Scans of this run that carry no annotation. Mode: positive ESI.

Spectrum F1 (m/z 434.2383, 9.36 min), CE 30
59.0603(65.5)|88.1118(100.0)|101.0589(61.1)|132.0420(54.3)|168.1965(54.6)|193.2058(53.9)|205.7741(64.0)|232.1674(57.6)|366.9498(59.6)

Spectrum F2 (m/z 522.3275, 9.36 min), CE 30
56.2093(90.7)|75.9768(86.7)|97.5677(99.8)|147.0922(100.0)

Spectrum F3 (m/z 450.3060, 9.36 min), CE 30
88.1120(100.0)|97.0240(40.3)|300.5041(44.1)

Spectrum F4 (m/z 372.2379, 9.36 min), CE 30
55.1191(38.2)|63.5578(43.2)|68.5879(35.5)|88.1121(100.0)|91.2954(42.3)|144.7294(43.6)|185.5370(39.0)

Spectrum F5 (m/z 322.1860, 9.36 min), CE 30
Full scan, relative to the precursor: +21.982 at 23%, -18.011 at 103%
50.9788(75.8)|61.9745(100.0)|95.0855(89.4)|117.1271(69.6)|195.9198(91.2)|303.1618(78.4)

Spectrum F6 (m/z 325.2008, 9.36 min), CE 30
51.8652(100.0)|56.3356(86.4)|59.1224(90.1)|59.9256(86.7)|60.6903(88.6)|72.3424(95.6)|75.8633(89.7)|174.6308(88.1)|177.8235(81.9)

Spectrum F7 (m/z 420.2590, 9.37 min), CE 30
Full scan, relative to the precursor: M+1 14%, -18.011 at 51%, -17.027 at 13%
80.3231(50.1)|97.0643(100.0)|105.3552(57.6)|137.2475(63.1)|220.5909(67.3)|237.7470(62.2)|342.0178(65.8)

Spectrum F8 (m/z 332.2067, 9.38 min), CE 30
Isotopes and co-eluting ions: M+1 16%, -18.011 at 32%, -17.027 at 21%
88.1118(100.0)|110.1067(86.1)|153.0230(90.0)|272.0251(87.7)

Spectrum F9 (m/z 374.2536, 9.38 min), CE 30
59.0607(52.9)|88.1119(100.0)|101.9874(49.8)|103.8598(49.7)|139.9730(47.7)|297.9773(49.0)

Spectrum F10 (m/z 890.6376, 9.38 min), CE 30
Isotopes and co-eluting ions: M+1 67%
95.1731(4.8)|184.0732(100.0)

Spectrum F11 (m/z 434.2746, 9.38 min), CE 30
65.6996(47.0)|88.1118(100.0)|135.5524(42.3)|168.7597(50.9)|170.3795(47.5)|212.4335(42.3)|264.6143(44.6)|344.6631(48.0)

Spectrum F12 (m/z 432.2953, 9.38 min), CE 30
65.5919(34.9)|88.1119(100.0)|144.8025(31.1)|151.2982(32.1)|187.6770(33.0)|237.6641(32.4)|242.4043(31.7)|269.9859(34.9)|423.5634(42.8)

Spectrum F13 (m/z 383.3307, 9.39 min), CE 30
51.9821(24.0)|91.9995(25.8)|207.8530(27.8)|383.3301(100.0)

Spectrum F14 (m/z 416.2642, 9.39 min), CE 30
59.0605(66.1)|75.5355(54.2)|88.1123(100.0)|223.8178(52.7)|248.3443(56.8)

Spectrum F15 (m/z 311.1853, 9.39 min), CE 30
57.9719(82.3)|75.2456(89.7)|78.9429(83.1)|123.4466(99.2)|142.5682(100.0)|147.3066(78.0)|194.8500(86.5)

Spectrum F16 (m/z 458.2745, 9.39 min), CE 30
88.1121(100.0)|125.8806(80.3)|164.8708(81.1)|220.9817(82.9)|413.7771(77.1)

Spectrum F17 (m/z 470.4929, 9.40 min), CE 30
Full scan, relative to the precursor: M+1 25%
88.1120(28.6)|146.9638(25.6)|152.0387(27.6)|264.0261(25.9)|369.3542(40.1)|370.3589(100.0)

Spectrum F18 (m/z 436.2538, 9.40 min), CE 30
107.0086(23.2)|149.0232(100.0)|167.0340(19.7)|360.3151(21.0)|361.2158(16.9)|433.6771(19.4)

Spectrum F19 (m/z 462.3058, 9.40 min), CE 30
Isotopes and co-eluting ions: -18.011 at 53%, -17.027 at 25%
88.1118(100.0)|120.1136(64.1)|167.9871(61.2)|275.8418(61.2)|386.1156(65.0)

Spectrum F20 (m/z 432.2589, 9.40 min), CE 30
88.1117(100.0)|88.6023(50.4)|372.2082(48.9)

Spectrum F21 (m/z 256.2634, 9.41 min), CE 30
56.0002(16.2)|71.9244(15.6)|103.0029(16.0)|110.8732(14.9)|256.2631(100.0)

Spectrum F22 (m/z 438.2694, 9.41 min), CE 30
101.2119(58.8)|132.3771(60.7)|133.0865(100.0)|333.0448(63.9)

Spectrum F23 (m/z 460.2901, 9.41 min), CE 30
65.9960(54.7)|102.1276(65.4)|159.0659(77.4)|383.3152(100.0)|403.9821(60.5)

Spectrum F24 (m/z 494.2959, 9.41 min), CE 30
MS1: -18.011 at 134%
106.9077(89.0)|110.4511(90.1)|120.8376(91.9)|148.5091(93.0)|397.4395(100.0)

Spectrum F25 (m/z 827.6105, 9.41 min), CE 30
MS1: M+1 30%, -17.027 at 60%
130.9518(2.2)|146.9816(63.0)|184.0731(53.2)|185.0771(5.5)|339.2893(8.2)|389.3604(2.2)|623.5006(10.6)|645.4852(100.0)|685.2830(2.2)|769.4727(31.8)

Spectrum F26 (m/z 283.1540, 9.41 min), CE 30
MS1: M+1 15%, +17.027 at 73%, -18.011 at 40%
78.3370(89.9)|90.8286(86.5)|92.8400(100.0)|92.9157(86.3)|120.6113(87.5)

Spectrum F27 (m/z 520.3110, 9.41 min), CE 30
70.7199(100.0)|80.4906(99.5)|92.4884(84.5)|177.1143(77.3)|269.1571(94.4)

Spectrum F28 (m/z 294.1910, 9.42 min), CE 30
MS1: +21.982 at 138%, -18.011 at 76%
55.4348(100.0)|62.5736(89.5)

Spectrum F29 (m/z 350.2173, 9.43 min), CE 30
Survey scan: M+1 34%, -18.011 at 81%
68.5579(100.0)|74.2762(95.9)|82.1190(87.7)

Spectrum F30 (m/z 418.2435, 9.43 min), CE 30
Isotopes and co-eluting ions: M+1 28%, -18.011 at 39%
54.1770(59.7)|54.4798(67.8)|54.8427(74.3)|71.5758(62.3)|73.3489(65.9)|88.1119(100.0)|95.6103(61.4)

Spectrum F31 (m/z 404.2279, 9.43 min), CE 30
59.0602(53.3)|72.0097(53.7)|88.1120(100.0)|95.9595(41.5)|97.0649(52.6)

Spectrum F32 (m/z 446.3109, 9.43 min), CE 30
54.0038(66.7)|88.1121(100.0)|203.2255(54.0)|372.8303(66.3)

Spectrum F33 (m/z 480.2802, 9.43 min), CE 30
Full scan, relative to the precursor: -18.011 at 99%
52.7822(84.6)|57.2546(75.2)|58.3333(76.3)|72.7837(82.3)|106.4995(100.0)|161.3799(82.3)|187.9880(80.4)

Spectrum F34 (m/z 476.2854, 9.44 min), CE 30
50.9683(73.0)|88.1121(100.0)|153.0495(69.1)|234.2751(74.5)|321.1190(74.7)

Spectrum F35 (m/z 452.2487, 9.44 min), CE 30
89.0595(100.0)|98.4322(62.9)|115.4469(63.8)|133.3209(67.3)|183.8714(59.9)

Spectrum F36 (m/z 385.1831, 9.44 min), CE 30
60.1776(40.6)|61.4053(40.5)|76.7089(38.6)|97.0643(100.0)|109.0646(52.5)|176.7174(48.5)|285.5555(40.6)

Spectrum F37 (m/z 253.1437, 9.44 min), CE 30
54.2502(94.7)|60.9751(100.0)|208.4136(95.1)

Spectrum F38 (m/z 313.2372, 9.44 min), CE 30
105.1916(84.1)|111.8849(83.9)|165.5477(100.0)

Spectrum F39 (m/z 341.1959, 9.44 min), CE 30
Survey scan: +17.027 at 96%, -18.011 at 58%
52.0014(89.1)|54.9725(79.2)|111.1497(78.2)|162.0540(100.0)

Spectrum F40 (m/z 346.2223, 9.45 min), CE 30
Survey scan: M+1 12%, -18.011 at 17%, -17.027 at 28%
62.9786(81.5)|81.9200(81.6)|81.9670(100.0)|95.0752(82.5)|332.1722(81.8)

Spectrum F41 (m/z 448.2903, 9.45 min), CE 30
81.9851(41.7)|88.1121(100.0)|112.8820(41.6)|128.0597(39.1)

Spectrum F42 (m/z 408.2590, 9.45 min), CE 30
57.0701(33.3)|83.0854(56.2)|95.0856(96.4)|97.1013(35.9)|109.1013(100.0)|111.1169(54.3)|123.1166(44.5)

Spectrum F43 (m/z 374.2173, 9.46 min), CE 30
72.9231(60.9)|88.1119(100.0)|120.9171(53.0)|325.7845(71.3)|365.4039(59.4)

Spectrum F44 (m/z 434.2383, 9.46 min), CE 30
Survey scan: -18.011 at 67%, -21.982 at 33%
79.7923(92.3)|86.7415(100.0)|137.3563(85.4)|157.9125(90.8)|183.9375(93.4)|221.9517(81.2)

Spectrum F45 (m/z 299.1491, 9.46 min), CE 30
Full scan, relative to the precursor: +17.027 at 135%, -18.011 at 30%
66.0348(100.0)|102.8916(83.9)|103.8863(90.7)|165.0287(72.0)

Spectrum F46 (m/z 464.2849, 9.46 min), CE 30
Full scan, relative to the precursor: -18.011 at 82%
66.0090(91.3)|116.0300(81.6)|202.8775(90.3)|307.8616(88.5)|387.7911(94.5)|441.3888(100.0)

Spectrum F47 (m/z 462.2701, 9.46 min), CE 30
99.0446(88.1)|149.1545(96.3)|361.3235(84.8)|451.0227(100.0)

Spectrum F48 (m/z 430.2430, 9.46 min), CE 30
57.7478(75.0)|98.5652(100.0)|340.0115(94.7)|396.8579(88.5)

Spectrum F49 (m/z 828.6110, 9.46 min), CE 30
146.9816(54.3)|184.0733(2.4)|339.2889(5.5)|467.2546(2.1)|487.2214(4.1)|623.5034(9.8)|645.4852(100.0)|646.4886(14.6)|769.4766(28.6)|770.4803(4.3)

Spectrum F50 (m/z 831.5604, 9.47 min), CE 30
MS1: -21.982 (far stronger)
146.9810(17.8)|184.0731(100.0)|302.1140(2.9)|554.1063(3.2)|646.4843(3.4)|647.3261(2.5)|647.4927(14.5)|648.4908(14.9)|759.2604(3.6)|771.4946(3.5)|772.4854(7.3)

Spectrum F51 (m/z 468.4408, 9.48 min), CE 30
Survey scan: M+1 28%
68.9202(24.2)|133.0854(35.7)|283.1749(26.9)|311.2943(31.8)|328.3250(27.6)|368.3523(53.4)|396.0343(29.6)|468.4433(100.0)

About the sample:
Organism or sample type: Caenorhabditis elegans
Mass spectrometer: Thermo Orbitrap ID-X Tribrid
Method: positive mode lipidomics, C18
Medium: NGM plates with OP50, 51 mM NaCl
Material: whole worms (day 1 adults)
Time: day 1 adult
Genotype: osm-8(dr170) mutant
Sample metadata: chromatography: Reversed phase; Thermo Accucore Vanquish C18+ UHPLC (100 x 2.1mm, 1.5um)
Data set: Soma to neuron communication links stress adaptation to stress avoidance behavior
